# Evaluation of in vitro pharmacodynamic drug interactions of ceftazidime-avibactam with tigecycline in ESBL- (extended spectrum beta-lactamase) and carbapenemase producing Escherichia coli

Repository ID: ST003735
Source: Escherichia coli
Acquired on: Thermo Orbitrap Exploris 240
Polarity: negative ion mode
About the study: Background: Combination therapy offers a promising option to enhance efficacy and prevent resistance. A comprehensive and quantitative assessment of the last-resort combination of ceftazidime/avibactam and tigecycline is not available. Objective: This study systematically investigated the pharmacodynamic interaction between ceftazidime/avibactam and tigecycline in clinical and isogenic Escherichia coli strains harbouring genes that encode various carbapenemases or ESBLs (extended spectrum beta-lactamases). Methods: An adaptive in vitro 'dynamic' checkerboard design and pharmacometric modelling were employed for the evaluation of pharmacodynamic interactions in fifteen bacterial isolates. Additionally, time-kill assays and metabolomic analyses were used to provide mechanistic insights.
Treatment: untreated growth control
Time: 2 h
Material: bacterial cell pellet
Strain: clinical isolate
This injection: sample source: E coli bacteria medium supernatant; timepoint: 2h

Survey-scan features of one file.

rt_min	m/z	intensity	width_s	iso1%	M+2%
8.85	282.9755	4.3e5	7	-	-
8.85	529.0375	2.5e5	3	-	-
8.85	523.0006	2.4e5	3	-	-
8.85	82.0031	2.3e5	13	-	-
8.85	117.2576	1.9e5	9	-	-
8.86	209.0044	2.0e6	12	-	-
8.86	608.9906	7.9e5	8	-	-
8.86	784.0274	2.0e5	11	-	-
8.87	831.0340	6.4e5	6	59	-
8.87	79.4495	6.0e5	4	-	-
8.87	76.2563	4.0e5	7	-	-
8.87	718.0456	3.4e5	9	-	-
8.87	381.0099	3.2e5	7	-	-
8.87	88.5610	1.7e5	8	-	-
8.88	70.3380	1.5e6	10	-	-
8.88	879.5453	1.1e6	8	120	-
8.88	690.9935	5.3e5	6	-	-
8.88	96.7575	4.8e5	7	-	-
8.88	528.9849	2.7e5	12	-	-
8.88	610.9871	2.7e5	10	-	-
8.89	797.5423	9.1e5	8	-	-
8.89	872.5372	2.7e5	5	-	-
8.90	838.5439	1.4e6	8	52	-
8.90	756.0391	1.2e6	9	62	-
8.90	280.9787	8.8e5	13	-	-
8.90	620.0224	6.7e5	12	-	-
8.90	358.9953	3.1e5	15	-	-
8.91	305.0141	1.2e6	12	-	-
8.91	387.0135	1.1e6	12	-	-
8.91	783.0251	8.5e5	9	-	-
8.91	633.0007	3.4e5	9	-	-
8.91	850.0222	3.0e5	13	-	-
8.91	117.2585	2.9e5	10	-	-
8.91	198.9756	2.7e5	5	-	-
8.91	137.7593	2.3e5	11	-	-
8.92	387.0102	1.5e6	12	-	-
8.92	305.0116	1.2e6	12	-	-
8.92	469.0076	9.8e5	12	-	-
8.92	390.0341	5.3e5	8	-	-
8.92	472.0374	5.2e5	13	-	-
8.92	223.0129	4.7e5	12	-	-
8.92	469.1637	4.5e5	8	-	-
8.92	76.2565	3.9e5	8	-	-
8.92	749.0316	3.9e5	6	-	-
8.92	551.2054	2.6e5	10	-	-
8.92	550.8567	2.5e5	11	-	-
8.93	141.0395	2.0e6	7	-	-
8.93	469.0467	8.5e5	9	-	-
8.93	872.0358	6.6e5	12	-	-
8.93	305.0389	6.1e5	7	-	-
8.93	387.0477	6.1e5	12	-	-
8.93	61.2259	4.0e5	10	-	-
8.93	469.1706	3.6e5	13	-	-
8.93	223.0655	2.7e5	14	-	-
8.94	140.9949	1.7e6	3	-	-
8.94	305.0969	6.8e5	14	-	-
8.94	387.1322	6.0e5	13	-	-
8.94	809.0220	4.2e5	9	-	-
8.94	865.0280	3.3e5	12	-	-
8.94	468.8951	3.0e5	5	-	-
8.94	457.0187	2.8e5	14	-	-
8.94	826.0171	2.1e5	4	-	-
8.95	305.0077	6.2e5	9	-	-
8.95	387.0055	6.1e5	9	-	-
8.95	387.1274	6.0e5	9	-	-
8.95	305.0935	5.8e5	9	-	-
8.95	469.0012	3.8e5	6	-	-
8.95	440.9982	1.9e5	5	-	-
8.96	96.7576	3.6e5	4	-	-
8.96	172.9580	3.0e5	9	-	-
8.97	365.0319	4.2e5	13	-	-
8.97	790.5352	2.4e5	11	-	-
8.97	141.0001	1.6e5	9	-	-
8.97	141.0624	1.6e5	9	-	-
8.97	445.9883	1.4e5	3	-	-
8.99	334.0498	3.6e5	6	-	-
8.99	498.0558	3.5e5	5	-	-
8.99	158.9392	3.0e5	16	-	-
8.99	509.0216	2.7e5	6	-	-
8.99	662.0617	2.2e5	5	-	-
8.99	276.9920	1.1e5	4	-	-
9.00	420.0603	1.3e6	6	-	-
9.00	502.0630	1.2e6	5	15	-
9.00	584.0657	7.8e5	6	-	-
9.00	748.0713	4.4e5	4	-	-
9.00	416.0534	4.0e5	7	-	-
9.00	580.0590	3.0e5	5	-	-
9.00	768.0201	2.9e5	11	-	-
9.00	155.0327	1.7e5	9	-	-
9.01	338.0570	1.2e6	6	-	-
9.01	170.0436	7.6e5	6	-	-
9.01	666.0687	5.9e5	6	-	-
9.01	256.0538	5.5e5	6	-	-
9.01	731.0114	3.1e5	15	-	-
9.01	738.9987	2.0e5	4	-	-
9.01	143.0238	1.8e5	7	-	-
9.01	539.0212	1.8e5	4	-	-
9.01	112.9857	1.5e5	4	-	-
9.02	92.0476	1.7e6	11	-	-
9.02	88.0404	5.2e5	11	-	-
9.02	390.0011	3.2e5	14	-	-
9.02	492.9907	2.2e5	5	-	-
9.02	410.9878	1.7e5	9	-	-
9.03	345.0159	3.0e5	16	-	-
9.03	574.9935	2.2e5	17	-	-
9.04	427.0188	2.2e5	13	-	-
9.04	472.0039	1.8e5	19	-	-
9.05	140.9927	5.9e5	5	-	-
9.05	179.0383	4.9e5	34	-	-
9.05	440.9984	1.9e5	10	-	-
9.05	621.0240	1.2e5	4	-	-
9.05	101.0245	8.5e4	9	-	-
9.06	141.0138	1.8e6	7	-	-
9.06	567.0059	7.2e5	23	20	-
9.06	487.0899	3.1e5	4	-	-
9.06	141.0244	3.0e5	4	-	-
9.06	470.9875	1.8e5	6	-	-
9.07	241.0807	1.4e6	5	7	-
9.07	122.0645	5.8e5	4	-	-
9.07	323.0839	3.7e5	6	-	-
9.07	196.9944	3.7e5	11	-	-
9.07	405.0872	3.2e5	5	-	-
9.07	569.0923	1.5e5	4	-	-
9.07	821.0022	1.2e5	5	-	-
9.07	867.0167	8.2e4	3	-	-
9.08	61.9884	1.5e6	10	-	-
9.08	143.9915	1.0e6	21	-	-
9.08	141.0409	7.1e5	6	-	-
9.08	244.0551	2.1e5	6	-	-
9.08	305.0983	1.3e5	4	-	-
9.08	282.2521	1.1e5	154	-	-
9.08	225.9946	1.1e5	15	-	-
9.08	130.0875	9.1e4	16	-	-
9.08	227.0652	7.3e4	4	-	-
9.09	141.0141	1.3e6	6	-	-
9.09	159.0777	1.1e6	6	9	-
9.09	656.9963	2.4e5	14	-	-
9.09	404.9985	7.9e4	9	-	-
9.10	486.0067	1.3e5	13	-	-
9.10	523.0012	1.2e5	19	-	-
9.10	605.0037	1.1e5	9	-	-
9.11	304.1313	1.8e5	3	-	-
9.11	634.9933	8.9e4	4	-	-
9.11	367.0708	8.6e4	9	-	-
9.11	610.9878	6.7e4	8	-	-
9.12	320.9971	4.8e5	21	10	16
9.12	73.0296	4.3e5	17	-	-
9.12	299.0063	2.0e5	37	-	-
9.12	600.0670	1.0e5	9	-	-
9.12	627.0179	9.5e4	8	-	-
9.12	297.2436	8.3e4	110	-	-
9.13	532.0797	8.3e5	8	15	-
9.13	696.0852	2.9e5	7	28	-
9.13	83.0251	2.5e5	9	-	-
9.13	190.0520	2.2e5	18	-	-
9.13	206.0387	1.6e5	7	-	-
9.13	552.9907	1.1e5	9	-	-
9.13	263.0126	1.0e5	13	-	-
9.13	285.0672	1.0e5	4	-	-
9.13	650.0123	8.6e4	6	-	-
9.13	449.0737	7.9e4	11	-	-
9.13	860.0910	7.8e4	6	-	-
9.14	207.0421	1.8e6	12	-	-
9.14	368.0741	1.3e6	9	8	-
9.14	203.0643	3.3e5	11	-	-
9.14	76.0315	3.0e5	4	-	-
9.14	778.0880	1.5e5	8	-	-
9.14	518.0643	1.3e5	11	-	-
9.14	282.9756	9.5e4	7	-	-
9.14	466.0508	7.5e4	9	-	-
9.14	206.0718	7.5e4	4	-	-
9.14	238.9940	6.5e4	6	-	-
9.15	267.1181	1.4e6	6	-	-
9.15	286.0707	1.0e6	11	-	-
9.15	614.0826	4.8e5	8	17	-
9.15	266.1149	1.9e5	6	-	-
9.15	235.1215	1.0e5	22	-	-
9.15	431.1246	9.7e4	5	-	-
9.15	234.9760	8.6e4	61	-	-
9.16	450.0771	1.3e6	9	9	3
9.16	436.0615	1.6e5	12	-	-
9.16	354.0585	1.3e5	11	-	-
9.16	531.0762	8.3e4	4	-	-
9.17	381.0099	1.5e5	24	-	-
9.17	180.0231	1.3e5	14	-	-
9.17	205.0709	1.2e5	11	-	-
9.17	404.0039	1.2e5	10	-	-
9.17	349.1215	9.3e4	6	-	-
9.17	141.0627	7.8e4	7	-	-
9.18	121.0612	2.5e5	11	-	-
9.20	137.1047	2.2e5	295	-	-
9.20	121.0886	1.5e5	145	-	-
9.20	375.1794	1.3e5	20	-	-
9.24	85.0296	3.0e5	4	7	-
9.24	266.0785	2.3e5	11	15	-
9.24	269.2124	1.2e5	148	-	-
9.25	267.0719	9.8e4	13	-	-
9.25	702.5076	8.5e4	8	31	-
9.26	61.9884	1.8e6	7	-	-
9.26	688.4918	9.8e4	19	62	-
9.27	85.0296	3.6e5	9	6	-
9.27	253.1447	1.0e5	11	-	-
9.27	167.0328	9.2e4	8	-	-
9.27	448.1503	9.0e4	10	-	-
9.27	380.1243	7.9e4	13	-	-
9.28	119.0171	7.2e5	25	-	-
9.28	83.0252	3.3e5	13	-	-
9.28	222.0304	2.3e5	13	-	-
9.28	352.2136	2.1e5	19	-	-
9.28	367.0894	1.8e5	6	14	-
9.28	141.0119	1.6e5	6	-	-
9.28	303.0340	1.5e5	11	-	-
9.28	266.0744	1.1e5	13	31	-
9.28	361.0554	6.6e4	8	-	-
9.29	143.9915	7.3e5	3	-	-
9.29	307.0676	2.8e5	8	12	-
9.30	156.9910	9.0e5	19	-	-
9.30	141.0136	4.6e5	9	-	-
9.30	85.9997	8.3e4	9	-	-
9.31	276.9919	1.2e5	9	-	-
9.31	221.1548	1.0e5	20	-	-
9.32	323.0447	3.3e5	11	-	-
9.32	493.0848	8.5e4	9	-	-
9.33	143.9916	6.9e5	7	-	-
9.33	425.0589	8.0e4	11	23	-
9.34	141.0402	3.2e5	11	-	-
9.34	235.9738	1.4e5	142	-	-
9.35	73.0296	3.7e5	14	-	-
9.35	140.9936	3.1e5	6	-	-
9.36	141.0395	2.6e5	3	-	-
9.40	158.9393	3.0e5	23	-	-
9.44	203.0233	1.2e5	46	-	-
9.46	156.9910	8.6e5	7	6	-
9.46	141.0389	9.4e4	2	16	-
9.48	83.0252	4.9e5	7	-	-
9.48	251.0592	7.6e4	14	-	-
9.49	61.0181	2.1e6	7	-	-
9.50	129.9760	1.6e5	17	-	-
9.51	155.0019	3.0e5	48	-	-
9.51	141.0137	2.9e5	9	-	-
9.51	202.0264	9.9e4	142	-	-
9.51	169.0556	8.1e4	8	-	-
9.51	274.0683	7.2e4	8	-	-
9.51	158.9892	7.1e4	114	-	-
9.52	141.0407	1.7e5	4	-	-
9.54	141.0139	2.4e5	14	-	-
9.55	156.9910	8.7e5	8	-	-
9.56	140.9935	1.4e5	4	-	-
9.58	61.0181	2.0e6	7	-	-
9.58	140.9953	1.2e5	4	-	-
9.59	83.0252	4.9e5	15	-	-
9.60	201.1247	7.4e4	6	-	-
9.61	73.0296	3.7e5	3	6	-
9.61	140.9940	1.4e5	9	5	-
9.64	127.0014	1.2e6	11	-	-
9.67	156.9910	8.8e5	5	-	-
9.67	201.0257	8.6e5	143	8	-
9.67	217.0032	6.9e5	332	-	-
9.68	73.0296	3.7e5	6	-	-
9.68	121.9442	7.9e4	36	-	-
9.69	141.0192	3.9e5	3	-	-
9.69	65.0146	1.5e5	53	-	-
9.71	136.8634	7.2e4	13	-	-
9.72	61.0181	2.0e6	2	-	-
9.74	61.0183	2.0e6	3	-	-
9.75	180.9237	1.1e5	48	-	-
9.76	77.0285	1.4e6	2	-	-
9.76	156.9910	8.0e5	9	-	-
9.77	73.0296	4.0e5	6	-	-
9.77	89.0245	3.4e5	9	-	-
9.77	172.9581	2.6e5	29	-	-
9.78	162.0063	1.7e5	6	-	-
9.78	455.0978	1.2e5	8	23	-
9.78	323.0380	7.3e4	7	-	-
9.79	119.9471	2.4e5	38	-	-
9.79	123.9022	1.5e5	26	-	-
9.80	77.0285	1.8e6	2	-	-
9.80	83.0251	4.8e5	27	-	-
9.80	159.0317	3.9e5	7	-	-
9.80	154.9476	7.1e4	34	-	-
9.81	320.0477	1.0e5	19	-	-
9.83	293.0287	8.4e4	17	-	-
9.83	388.0744	8.0e4	19	-	-
9.84	61.0181	2.0e6	9	-	-
9.84	89.0245	3.4e5	6	-	-
9.86	203.0232	1.0e5	106	-	-
9.87	232.9248	9.1e4	106	-	-
9.88	230.0396	4.6e5	7	7	-
9.88	227.0651	2.7e5	7	8	-
9.89	145.0620	9.0e5	7	6	-
9.89	77.0285	6.1e5	7	-	-
9.90	156.9910	8.2e5	7	-	-
9.90	127.0014	8.1e5	9	-	-
9.90	179.0563	3.6e5	23	8	-
9.90	73.0296	3.5e5	6	-	-
9.92	160.0825	5.7e5	5	-	-
9.92	132.8680	2.9e5	31	-	-
9.92	136.8634	7.9e4	36	-	-
9.92	264.0338	7.5e4	17	-	-
9.93	155.0019	3.1e5	17	-	-
10.00	61.0181	2.0e6	5	-	-
10.00	134.8663	1.0e5	97	-	-
10.01	125.0433	3.4e5	7	4	-
10.01	130.9923	1.5e5	6	-	-
10.02	284.1365	1.4e5	6	11	-
10.05	156.9910	7.5e5	5	-	-
10.05	73.0295	3.8e5	13	-	-
10.07	61.0181	2.0e6	3	-	-
10.07	141.0138	8.4e4	18	-	-
10.08	134.8650	1.7e5	101	-	-
10.09	108.0425	8.3e5	2	-	-
10.09	250.9817	1.2e5	56	-	-
10.09	242.0856	1.1e5	58	-	-
10.10	89.0245	3.3e5	18	-	-
10.10	784.1492	9.2e4	7	34	-
10.12	61.0181	2.0e6	6	-	-
10.12	156.9910	7.2e5	4	-	-
10.13	77.0285	5.3e5	3	-	-
10.13	272.0487	8.6e4	9	-	-
10.14	291.1141	2.0e5	9	-	-
10.14	251.0774	1.8e5	5	18	-
10.14	278.0006	9.2e4	40	-	-
10.15	160.0825	2.1e6	21	-	-
10.15	239.0742	9.4e5	6	-	-
10.15	190.0457	7.0e5	9	2	-
10.15	245.0600	4.4e5	22	-	-
10.15	166.0012	1.7e5	4	-	-
10.15	282.0078	1.0e5	6	-	-
10.15	159.0792	6.7e4	18	-	-
10.17	107.0392	9.5e4	8	-	-
10.19	154.0623	1.0e5	16	12	-
10.20	61.0181	2.1e6	5	-	-
10.21	73.0295	3.8e5	6	-	-
10.21	155.0019	3.3e5	12	-	-
10.22	77.0285	3.9e5	8	-	-
10.23	266.0705	1.7e5	11	-	-
10.24	127.0014	5.4e5	5	-	-
10.24	377.0923	1.1e5	66	-	-
10.25	61.0182	2.0e6	2	-	-
10.28	127.0014	5.2e5	4	-	-
10.29	156.9910	7.1e5	11	-	-
10.29	73.0295	4.0e5	4	-	-
10.29	321.0495	1.7e5	8	13	-
10.30	155.0019	3.4e5	6	-	-
10.30	132.8681	2.5e5	4	-	-
10.32	61.0181	1.8e6	3	-	-
10.33	83.0251	2.9e5	6	-	-
10.36	156.9910	7.0e5	5	-	-
10.38	61.0182	2.0e6	2	-	-
10.41	65.0146	1.6e5	26	-	-
10.41	237.0617	1.0e5	23	-	-
10.45	588.1000	1.4e5	7	21	-
10.45	91.0302	7.3e4	96	-	-
10.46	136.8634	7.3e4	39	-	-
10.47	155.0019	3.7e5	11	-	-
10.50	61.0181	2.0e6	4	-	-
10.50	179.0383	1.3e5	14	-	-
10.51	256.1304	4.7e5	6	12	-
10.51	142.0204	3.4e5	9	2	-
10.51	134.8948	1.6e5	9	-	-
10.52	131.0351	2.0e5	6	6	-
10.53	61.0181	2.0e6	11	-	-
10.55	155.0019	3.8e5	4	-	-
10.56	61.0205	7.6e4	8	-	-
10.57	65.0146	1.4e5	4	-	-
10.58	134.8948	2.7e5	5	-	-
10.59	89.0245	3.1e5	29	-	-
10.60	142.0204	3.2e5	5	-	-
10.61	61.0181	2.0e6	3	-	-
10.61	73.0295	4.0e5	18	-	-
10.61	83.0251	2.9e5	11	-	-
10.63	65.0146	1.4e5	11	-	-
10.67	245.1144	1.4e5	6	14	-
10.67	173.0821	7.0e4	26	-	-
10.70	61.0181	2.0e6	6	-	-
10.71	73.0296	4.0e5	11	-	-
10.71	127.0014	3.8e5	11	-	-
10.72	61.0182	1.9e6	3	-	-
10.72	156.9910	6.2e5	4	-	-
10.72	134.8949	2.9e5	3	-	-
10.77	61.0181	1.9e6	7	-	-
10.78	134.8948	3.3e5	6	-	-
10.79	131.0351	2.7e5	5	-	-
10.79	330.0612	7.0e4	9	-	-
10.80	156.9910	6.5e5	4	-	-
10.81	61.0182	1.9e6	3	-	-
10.83	116.9287	3.5e5	23	-	-
10.84	61.0182	2.0e6	4	-	-
10.84	160.0825	6.6e5	12	-	-
10.85	131.0351	3.4e5	6	-	-
10.88	156.9910	6.0e5	4	-	-
10.88	231.0988	9.2e4	8	14	-
10.89	61.0182	2.0e6	2	-	-
10.91	146.9661	2.1e6	14	0	-
10.92	156.9910	6.0e5	10	-	-
10.92	73.0296	3.9e5	9	-	-
10.93	127.0014	3.4e5	5	-	-
10.93	410.5642	2.4e5	7	31	-
10.94	276.0232	3.4e5	91	3	-
10.97	61.0181	2.0e6	5	-	-
